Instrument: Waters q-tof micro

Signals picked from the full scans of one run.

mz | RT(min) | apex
706.542 | 5.21 | 1.4e4
812.618 | 5.21 | 1.7e5
728.560 | 5.21 | 4.8e4
676.529 | 5.22 | 2.9e4
826.635 | 5.22 | 2.0e4
834.601 | 5.22 | 1.7e4
732.557 | 5.23 | 1.2e5
702.545 | 5.23 | 3.2e5
724.527 | 5.23 | 3.0e4
311.259 | 5.24 | 3.0e4
313.275 | 5.24 | 2.7e4
584.527 | 5.24 | 2.5e4
810.625 | 5.24 | 1.7e4
549.489 | 5.24 | 2.5e4
575.508 | 5.24 | 1.3e4
589.482 | 5.25 | 4.4e4
605.456 | 5.25 | 1.7e4
339.291 | 5.25 | 1.5e4
615.497 | 5.25 | 2.9e4
610.543 | 5.25 | 2.1e4
616.499 | 5.25 | 1.2e4
631.471 | 5.25 | 1.4e4
760.605 | 5.26 | 2.2e4
794.599 | 5.26 | 1.6e4
780.591 | 5.26 | 2.6e4
760.615 | 5.28 | 1.6e4
798.635 | 5.28 | 3.7e4
864.650 | 5.28 | 3.0e4
836.616 | 5.28 | 2.8e4
822.618 | 5.28 | 2.2e4
754.575 | 5.28 | 4.8e4
811.605 | 5.29 | 5.0e4
826.577 | 5.29 | 1.9e4
705.563 | 5.29 | 1.4e4
766.578 | 5.29 | 1.5e4
734.605 | 5.29 | 3.4e4
818.571 | 5.30 | 2.1e4
796.589 | 5.30 | 3.5e5
785.654 | 5.31 | 4.0e4
822.633 | 5.31 | 1.5e4
814.635 | 5.31 | 5.6e5
784.586 | 5.33 | 6.0e4
762.604 | 5.33 | 2.2e6
762.885 | 5.33 | 3.8e4
763.047 | 5.33 | 1.4e4
184.074 | 5.34 | 1.2e4
788.620 | 5.35 | 3.4e6
770.573 | 5.35 | 1.3e5
788.905 | 5.35 | 8.4e4
789.069 | 5.35 | 3.9e4
789.143 | 5.35 | 1.3e4
811.668 | 5.35 | 8.4e4
792.558 | 5.35 | 1.3e4
810.601 | 5.37 | 1.2e5
812.602 | 5.37 | 1.3e4
759.640 | 5.37 | 5.0e4
878.592 | 5.37 | 1.1e4
778.577 | 5.38 | 2.0e4
826.576 | 5.38 | 1.9e4
760.626 | 5.38 | 6.4e4
798.639 | 5.39 | 1.2e5
824.653 | 5.39 | 4.4e4
785.654 | 5.39 | 4.4e4
820.622 | 5.39 | 1.3e4
836.616 | 5.40 | 3.3e4
734.607 | 5.40 | 8.8e4
840.650 | 5.40 | 6.9e4
822.621 | 5.40 | 4.5e4
823.610 | 5.43 | 1.6e4
772.588 | 5.44 | 6.4e4
780.593 | 5.44 | 2.9e4
754.577 | 5.45 | 1.0e5
848.653 | 5.45 | 2.9e4
742.539 | 5.46 | 7.4e4
720.556 | 5.47 | 1.9e6
720.828 | 5.47 | 2.2e4
579.537 | 5.47 | 1.5e5
866.666 | 5.49 | 2.9e4
746.572 | 5.49 | 9.6e5
605.552 | 5.49 | 5.8e4
824.654 | 5.49 | 5.0e4
776.618 | 5.49 | 3.1e4
768.554 | 5.50 | 4.8e4
475.416 | 5.50 | 2.1e4
787.669 | 5.52 | 2.2e4
804.602 | 5.52 | 2.4e4
790.560 | 5.52 | 1.2e4
798.629 | 5.52 | 4.0e4
785.656 | 5.52 | 2.3e4
756.594 | 5.54 | 1.7e4
780.592 | 5.54 | 1.4e5
822.647 | 5.54 | 2.4e4
804.639 | 5.54 | 1.9e4
756.590 | 5.54 | 1.5e4
813.684 | 5.55 | 2.2e4
828.650 | 5.55 | 4.4e4
802.634 | 5.56 | 1.1e5
825.631 | 5.56 | 1.5e4
761.653 | 5.56 | 1.1e4
799.669 | 5.57 | 1.2e5
821.653 | 5.57 | 2.5e4
862.632 | 5.57 | 1.5e4
840.649 | 5.57 | 8.7e4
772.612 | 5.58 | 6.5e4
776.621 | 5.58 | 5.3e4
794.597 | 5.58 | 1.2e4
754.577 | 5.59 | 1.1e4
850.669 | 5.61 | 2.7e4
773.651 | 5.62 | 1.8e4
824.651 | 5.62 | 5.6e4
796.623 | 5.62 | 3.5e4
774.640 | 5.63 | 2.4e5
782.607 | 5.63 | 2.2e4
748.624 | 5.65 | 1.1e6
770.606 | 5.65 | 1.1e5
838.593 | 5.65 | 1.4e4
786.583 | 5.66 | 2.8e4
806.608 | 5.67 | 1.3e4
780.592 | 5.69 | 3.3e4
798.604 | 5.70 | 5.2e4
667.528 | 5.70 | 1.8e4
683.503 | 5.70 | 1.2e4
760.587 | 5.71 | 2.0e4
662.574 | 5.71 | 1.3e4
801.664 | 5.72 | 2.6e4
730.576 | 5.73 | 5.1e4
704.560 | 5.73 | 2.3e4
659.502 | 5.74 | 2.0e4
638.573 | 5.74 | 4.8e4
591.497 | 5.74 | 5.9e4
643.528 | 5.74 | 4.6e4
617.512 | 5.75 | 1.4e5
313.275 | 5.75 | 1.3e5
551.504 | 5.75 | 4.1e4
586.541 | 5.75 | 3.1e4
595.531 | 5.75 | 2.4e4
603.536 | 5.75 | 1.8e4
607.472 | 5.75 | 1.7e4
612.557 | 5.75 | 1.2e5
339.290 | 5.75 | 8.9e4
577.520 | 5.75 | 7.2e4
633.487 | 5.75 | 4.9e4
892.681 | 5.75 | 2.3e4
639.576 | 5.75 | 2.2e4
640.585 | 5.75 | 1.6e4
1186.022 | 5.76 | 1.2e4
816.651 | 5.78 | 2.8e5
826.669 | 5.78 | 3.0e4
842.664 | 5.78 | 1.4e5
838.633 | 5.78 | 4.4e4
864.646 | 5.78 | 2.2e4
732.590 | 5.78 | 1.7e4
706.577 | 5.80 | 1.8e4
852.648 | 5.80 | 1.5e4
813.686 | 5.81 | 1.8e6
813.975 | 5.81 | 2.2e4
835.668 | 5.81 | 1.8e5
851.644 | 5.81 | 2.6e4
790.634 | 5.82 | 1.9e5
903.656 | 5.82 | 1.4e4
812.616 | 5.83 | 2.1e4
869.684 | 5.83 | 1.7e4
839.696 | 5.83 | 1.5e4
787.670 | 5.86 | 4.4e5
868.681 | 5.86 | 3.0e4
825.626 | 5.86 | 1.4e4
809.653 | 5.87 | 8.4e4
826.663 | 5.87 | 2.2e4
850.640 | 5.87 | 1.6e4
646.613 | 5.88 | 1.4e4
894.696 | 5.88 | 1.2e4
628.604 | 5.89 | 2.4e4
668.596 | 5.89 | 2.4e4
684.571 | 5.89 | 1.2e4
800.618 | 5.91 | 2.1e4
876.685 | 5.91 | 1.7e4
824.618 | 5.92 | 1.2e4
782.606 | 5.93 | 2.0e4
846.673 | 5.93 | 1.2e4
832.663 | 5.93 | 5.3e4
810.680 | 5.93 | 3.8e4
792.670 | 5.93 | 1.7e4
848.639 | 5.94 | 1.8e4
774.601 | 5.94 | 1.8e4
852.681 | 5.94 | 1.3e4
748.585 | 5.95 | 3.0e4
815.699 | 5.98 | 1.5e5
837.682 | 5.98 | 3.1e4
806.648 | 5.99 | 2.8e4
784.664 | 5.99 | 2.0e4
668.595 | 6.01 | 1.3e4
789.683 | 6.03 | 3.0e4
827.698 | 6.03 | 2.6e4
852.683 | 6.08 | 3.6e4
801.684 | 6.09 | 1.3e5
802.677 | 6.10 | 1.1e5
823.670 | 6.10 | 2.5e4
822.673 | 6.11 | 2.0e4
647.459 | 6.11 | 5.9e5
776.652 | 6.11 | 6.5e4
